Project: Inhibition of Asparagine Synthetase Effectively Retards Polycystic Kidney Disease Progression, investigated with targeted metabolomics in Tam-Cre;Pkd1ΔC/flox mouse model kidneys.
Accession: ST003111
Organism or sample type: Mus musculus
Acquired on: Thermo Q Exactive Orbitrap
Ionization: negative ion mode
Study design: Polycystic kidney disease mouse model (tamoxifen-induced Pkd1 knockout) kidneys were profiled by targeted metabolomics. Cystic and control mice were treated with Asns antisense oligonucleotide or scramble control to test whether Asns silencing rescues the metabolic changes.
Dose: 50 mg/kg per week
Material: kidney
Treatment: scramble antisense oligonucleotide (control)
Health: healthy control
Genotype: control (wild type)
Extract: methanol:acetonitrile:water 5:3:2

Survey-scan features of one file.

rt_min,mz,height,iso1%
0.69,294.094,5.7e5,-
0.69,262.070,5.7e5,-
0.69,280.078,5.2e5,-
0.69,134.047,4.4e5,-
0.69,266.089,4.1e5,-
0.69,483.133,4.1e5,-
0.69,230.047,3.9e5,-
0.69,311.135,3.1e5,-
0.69,486.195,2.5e5,-
0.69,280.104,2.4e5,-
0.69,255.013,2.3e5,-
0.69,337.016,2.2e5,-
0.69,130.944,7.1e5,-
0.69,100.934,6.9e5,-
0.69,194.989,5.2e5,-
0.69,232.059,4.4e5,-
0.69,398.120,3.3e5,-
0.69,288.014,2.6e5,-
0.69,236.065,2.3e5,-
0.69,200.054,1.6e5,-
0.69,480.123,1.5e5,-
0.70,345.016,6.0e5,-
0.70,523.001,5.6e5,-
0.70,715.038,5.4e5,-
0.70,701.023,5.0e5,-
0.70,143.021,4.7e5,-
0.70,427.019,4.0e5,-
0.70,687.007,3.4e5,-
0.70,340.126,3.4e5,-
0.70,370.017,3.3e5,-
0.70,170.044,2.5e5,-
0.70,783.026,2.5e5,-
0.70,508.985,2.0e5,-
0.70,492.990,1.7e5,-
0.70,171.027,1.6e5,-
0.70,797.042,1.5e5,-
0.70,784.985,1.5e5,-
0.70,524.959,1.4e5,-
0.70,549.997,1.3e5,-
0.70,321.080,1.2e5,-
0.70,895.018,1.0e5,-
0.70,377.092,8.8e4,-
0.70,716.997,6.7e5,-
0.70,731.012,6.0e5,17
0.70,538.975,5.4e5,-
0.70,620.978,4.7e5,-
0.70,799.000,2.8e5,-
0.70,702.981,2.5e5,-
0.70,813.016,2.5e5,-
0.70,391.107,1.6e5,-
0.70,672.971,1.2e5,-
0.70,910.992,1.2e5,-
0.70,688.965,1.2e5,-
0.70,822.961,1.1e5,-
0.70,606.963,1.0e5,-
0.70,453.978,8.2e4,-
0.70,114.020,6.7e4,-
0.70,732.971,4.7e5,-
0.70,636.952,3.3e5,-
0.70,405.005,1.4e5,-
0.70,800.958,1.4e5,-
0.70,651.009,1.2e5,-
0.70,852.950,1.0e5,-
0.70,816.932,9.7e4,-
0.70,838.934,8.0e4,-
0.71,748.945,3.5e5,28
0.71,828.989,2.3e5,-
0.71,844.963,2.0e5,-
0.71,308.980,1.9e5,-
0.71,912.951,1.6e5,-
0.71,385.991,1.5e5,-
0.71,467.994,1.4e5,-
0.71,756.932,1.4e5,-
0.71,740.958,1.2e5,-
0.71,565.971,1.1e5,-
0.71,393.066,1.0e5,-
0.71,622.936,1.0e5,-
0.71,499.107,8.4e4,-
0.71,374.969,7.2e5,-
0.71,456.972,5.5e5,12
0.71,292.966,4.5e5,-
0.71,554.949,4.3e5,-
0.71,652.926,2.1e5,-
0.71,814.974,1.7e5,49
0.71,763.963,1.2e5,-
0.71,540.933,1.1e5,-
0.71,407.081,9.9e4,-
0.71,295.089,8.9e4,-
0.71,371.975,6.9e4,-
0.71,617.984,6.9e4,-
0.71,516.997,6.4e4,-
0.71,87.020,6.1e4,-
0.72,746.987,5.1e5,26
0.72,830.948,1.8e5,-
0.72,668.940,1.4e5,-
0.72,764.959,1.0e5,-
0.72,754.973,9.0e4,-
0.72,483.968,8.8e4,-
0.72,928.924,8.4e4,-
0.72,278.950,6.9e4,-
0.72,472.946,3.8e5,-
0.72,568.010,3.5e5,-
0.72,390.982,1.7e5,-
0.72,221.984,1.3e5,-
0.72,846.921,1.3e5,-
0.72,323.001,1.2e5,-
0.72,585.942,1.2e5,-
0.72,854.909,1.2e5,-
0.72,668.900,1.2e5,-
0.72,241.092,1.1e5,-
0.72,637.955,6.5e4,-
0.72,641.091,6.2e4,-
0.72,942.941,6.0e4,-
0.73,126.965,6.1e5,-
0.73,390.943,3.4e5,-
0.73,120.032,1.7e5,-
0.73,143.979,1.0e5,-
0.73,926.967,7.8e4,-
0.73,750.903,9.1e4,-
0.73,654.924,6.4e4,-
0.74,213.086,3.6e5,-
0.74,308.940,2.1e5,-
0.74,684.914,9.3e4,-
0.74,434.993,6.9e4,-
0.74,325.078,6.5e4,-
0.74,158.989,7.1e5,-
0.74,182.968,7.9e4,-
0.74,421.936,6.6e4,-
0.74,742.916,6.2e4,-
0.75,145.098,5.2e5,-
0.75,128.960,4.0e5,-
0.75,202.072,1.0e5,-
0.75,667.945,8.7e4,-
0.75,376.927,7.3e4,-
0.75,158.082,6.3e4,-
0.75,141.025,6.2e4,-
0.75,227.101,6.6e5,-
0.75,151.026,3.4e5,-
0.75,690.903,2.5e5,-
0.75,233.087,1.2e5,-
0.75,158.995,1.1e5,-
0.75,676.887,1.0e5,-
0.75,229.060,9.7e4,-
0.75,394.935,7.1e4,-
0.75,216.031,6.8e4,-
0.75,600.935,6.1e4,-
0.75,606.999,6.0e4,-
0.75,263.097,7.0e5,16
0.75,173.104,6.8e5,10
0.75,255.107,3.0e5,-
0.75,570.923,2.7e5,-
0.75,556.943,2.3e5,-
0.75,592.926,2.1e5,-
0.75,488.959,2.0e5,-
0.75,590.967,2.0e5,-
0.75,279.092,1.7e5,-
0.75,243.075,1.7e5,-
0.75,681.961,1.4e5,-
0.75,616.926,1.3e5,-
0.75,412.946,1.1e5,-
0.75,430.935,1.1e5,-
0.75,392.070,8.9e4,-
0.75,534.923,8.1e4,-
0.75,362.988,8.0e4,-
0.75,520.908,7.0e4,-
0.75,323.959,6.8e4,-
0.75,234.981,6.6e4,-
0.75,205.035,6.5e4,-
0.75,706.917,6.3e4,-
0.75,376.097,6.3e4,-
0.75,353.085,5.9e4,-
0.76,263.012,5.7e5,-
0.76,666.942,5.3e5,-
0.76,764.919,2.4e5,-
0.76,518.949,2.3e5,-
0.76,264.971,2.2e5,-
0.76,436.946,1.9e5,-
0.76,788.879,1.6e5,-
0.76,586.937,1.6e5,-
0.76,228.064,1.5e5,-
0.76,794.908,1.5e5,-
0.76,494.949,1.4e5,-
0.76,780.892,1.2e5,-
0.76,460.965,1.2e5,-
0.76,572.919,1.1e5,-
0.76,489.085,8.8e4,-
0.76,638.910,7.9e4,-
0.76,414.961,7.5e4,-
0.76,758.889,7.5e4,-
0.76,141.020,4.9e5,-
0.76,428.977,2.7e5,-
0.76,698.889,1.4e5,-
0.76,422.930,1.2e5,-
0.76,271.081,8.8e4,-
0.76,766.917,8.3e4,-
0.76,900.873,7.6e4,-
0.76,492.990,7.5e4,-
0.76,622.973,6.7e4,-
0.76,180.088,6.0e4,-
0.76,396.972,5.9e4,-
0.76,457.975,5.9e4,-
0.77,584.939,7.0e5,-
0.77,442.993,4.7e5,14
0.77,762.960,4.0e5,-
0.77,352.945,3.7e5,-
0.77,622.915,3.6e5,-
0.77,141.013,3.5e5,-
0.77,532.925,3.0e5,-
0.77,688.945,2.9e5,-
0.77,524.938,2.7e5,-
0.77,704.919,2.5e5,-
0.77,508.964,2.5e5,-
0.77,584.978,2.2e5,-
0.77,166.994,2.2e5,-
0.77,524.996,2.2e5,-
0.77,518.909,1.9e5,-
0.77,674.929,1.9e5,-
0.77,786.921,1.9e5,-
0.77,734.929,1.4e5,-
0.77,884.898,1.3e5,-
0.77,860.937,1.3e5,-
0.77,510.980,1.3e5,-
0.77,354.943,1.2e5,-
0.77,113.993,1.1e5,-
0.77,868.924,9.2e4,-
0.77,624.914,8.6e4,-
0.77,750.943,8.4e4,-
0.77,648.892,6.9e4,-
0.77,678.883,6.8e4,-
0.77,562.936,6.6e4,-
0.77,376.963,7.0e5,10
0.77,502.935,7.0e5,12
0.77,458.967,6.2e5,14
0.77,126.965,5.8e5,-
0.77,224.978,5.7e5,-
0.77,278.986,5.5e5,8
0.77,614.928,4.6e5,17
0.77,420.932,4.4e5,-
0.77,696.931,4.2e5,-
0.77,474.941,3.9e5,13
0.77,444.951,3.5e5,-
0.77,682.916,3.3e5,23
0.77,606.942,3.3e5,15
0.77,600.913,3.1e5,-
0.77,248.997,2.8e5,-
0.77,113.022,2.6e5,-
0.77,778.934,2.6e5,26
0.77,540.912,2.5e5,-
0.77,540.970,2.5e5,-
0.77,720.893,2.2e5,-
0.77,526.954,2.1e5,-
0.77,510.923,2.1e5,-
0.77,426.961,2.0e5,-
0.77,488.920,1.8e5,-
0.77,706.877,1.8e5,-
0.77,802.895,1.6e5,-
0.77,324.954,1.5e5,-
0.77,682.955,1.4e5,-
0.77,698.930,1.4e5,-
0.77,870.882,1.3e5,-
0.77,772.906,1.3e5,-
0.77,630.902,1.2e5,-
0.77,586.897,1.2e5,-
0.77,770.947,1.2e5,-
0.77,712.905,1.1e5,-
0.77,736.866,1.0e5,-
0.77,818.869,1.0e5,-
0.77,328.984,1.0e5,-
0.77,594.884,1.0e5,-
0.77,616.886,9.8e4,-
0.77,862.895,9.8e4,-
0.77,261.985,9.8e4,-
0.77,886.857,9.5e4,-
0.77,638.948,8.7e4,-
0.77,240.952,8.6e4,-
0.77,504.894,8.5e4,-
0.77,662.908,8.5e4,-
0.77,127.004,8.4e4,-
0.77,654.863,8.0e4,-
0.77,610.898,7.6e4,-
0.77,722.851,7.3e4,-
0.77,332.958,7.2e4,-
0.77,952.886,7.0e4,-
0.77,820.826,6.9e4,-
0.78,346.974,3.7e5,-
0.78,294.960,3.2e5,-
0.78,392.937,3.0e5,-
0.78,608.900,2.7e5,-
0.78,254.968,2.7e5,-
0.78,638.889,2.5e5,-
0.78,460.925,2.3e5,-
0.78,442.935,2.2e5,-
0.78,338.929,1.9e5,-
0.78,450.922,1.8e5,-
0.78,526.897,1.7e5,-
0.78,406.917,1.5e5,-
0.78,542.928,1.5e5,-
0.78,804.854,1.2e5,-
0.78,222.135,1.2e5,-
0.78,210.963,1.1e5,-
0.78,348.932,9.6e4,-
0.78,458.930,9.4e4,-
0.78,436.906,8.8e4,-
0.78,496.907,7.8e4,-
0.78,566.889,6.5e4,-
0.78,362.948,3.1e5,-
0.78,144.973,1.9e5,-
0.78,624.874,1.7e5,-
0.78,458.909,1.7e5,-
0.78,490.915,1.6e5,-
0.78,378.922,1.5e5,-
0.78,246.981,1.3e5,-
0.78,556.886,1.3e5,-
0.78,310.934,8.8e4,-
0.78,640.847,8.3e4,-
0.78,296.958,7.4e4,-
0.78,580.905,6.1e4,-
0.78,128.996,6.0e4,-
0.79,128.960,4.4e5,-
0.79,114.980,3.5e5,-
0.79,360.932,2.6e5,-
0.79,344.958,2.1e5,-
0.79,376.906,1.7e5,-
0.79,158.970,1.6e5,-
0.79,280.945,1.3e5,-
0.79,362.890,1.3e5,-
0.79,428.920,1.3e5,-
0.79,330.943,1.3e5,-
0.79,476.899,1.1e5,-
0.79,444.894,9.4e4,-
0.79,542.871,8.8e4,-
0.79,294.903,8.2e4,-
0.79,446.909,8.0e4,-
0.79,408.912,7.6e4,-
0.79,474.883,6.7e4,-
0.79,460.867,6.2e4,-
0.79,296.919,6.0e4,-
0.79,126.965,5.8e5,-
0.79,278.929,3.4e5,-
0.79,262.955,3.3e5,-
0.79,196.983,2.0e5,-
0.79,346.917,1.7e5,-
0.79,318.922,9.5e4,-
0.79,484.886,7.4e4,-
0.79,250.898,6.3e4,-
0.79,386.909,6.0e4,-
0.79,84.991,3.1e5,-
0.79,248.939,2.5e5,-
0.79,264.913,1.9e5,-
0.79,281.108,1.1e5,-
0.79,232.966,1.0e5,-
0.79,304.906,8.3e4,-
0.79,234.924,7.7e4,-
0.79,302.948,7.7e4,-
0.79,100.986,6.8e4,-
0.79,198.963,5.9e4,-
0.80,220.945,1.6e5,-
0.80,236.919,1.3e5,-
0.80,100.965,1.1e5,-
0.80,222.903,8.3e4,-
0.80,160.936,1.2e5,-
0.80,206.929,1.1e5,-
0.80,204.971,6.4e4,-
0.81,78.919,4.3e5,-
0.81,220.887,1.4e5,-
0.81,204.913,6.8e4,-
0.81,302.890,6.4e4,-
0.81,94.981,1.5e5,-
0.82,191.020,7.8e4,-
0.84,140.012,7.0e4,-
0.85,135.031,1.3e5,-
0.85,148.044,9.6e4,-
0.85,151.026,5.1e5,-
0.85,201.136,1.1e5,11
0.85,159.015,7.2e4,-
0.86,203.997,6.5e4,-
0.87,89.024,3.9e5,-
0.87,75.009,3.4e5,-
0.87,134.895,1.6e5,-
0.87,165.032,8.9e4,-
0.87,135.031,5.1e5,-
0.87,279.039,1.3e5,-
0.87,213.034,1.1e5,-
0.87,289.068,8.4e4,-
0.87,228.064,8.3e4,-
0.87,250.951,8.3e4,-
0.87,306.058,7.6e4,-
0.87,360.998,6.8e4,-
0.88,212.090,1.5e5,8
0.88,198.075,1.1e5,-
0.88,170.080,7.7e4,-
0.88,214.049,7.4e4,-
0.88,188.093,7.0e4,-
0.88,158.082,2.1e5,10
0.88,269.067,1.3e5,13
0.89,201.026,5.6e5,-
0.89,74.025,2.7e5,-
0.89,177.968,1.5e5,-
0.89,135.031,8.7e4,-
0.89,258.182,6.5e4,-
